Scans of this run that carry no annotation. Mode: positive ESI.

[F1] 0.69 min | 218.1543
strong (>30%): 218.1539
weak (<5%): 85.0286 99.0442 126.0550 138.0550 158.0964 168.0655 172.1119 200.1070 200.1436

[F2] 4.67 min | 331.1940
strong (>30%): 331.1963
medium (5-30%): 81.0701 93.0699 95.0491 95.0855 107.0855 121.0648 135.0805 173.1326 296.1200

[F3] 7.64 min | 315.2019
strong (>30%): 81.0702 93.0701 95.0128 95.0856 97.0650 107.0854 119.0857 133.1013 297.1496 315.1985

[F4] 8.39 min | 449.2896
strong (>30%): 225.1490 225.1958
medium (5-30%): 100.1121
weak (<5%): 143.1178

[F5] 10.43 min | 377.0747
strong (>30%): 81.0702 93.0699 95.0856 107.0856 109.1013 119.0861 125.0962 133.1012 203.1275 293.0180

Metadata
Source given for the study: Ocean Environmental Samples
Mass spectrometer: Q Exactive
Study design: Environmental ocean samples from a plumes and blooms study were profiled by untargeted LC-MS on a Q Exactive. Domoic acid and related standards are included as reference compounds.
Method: Q Exactive LC-MS
Dataset: 220420 PlumesBlooms EnvMetabOrbi
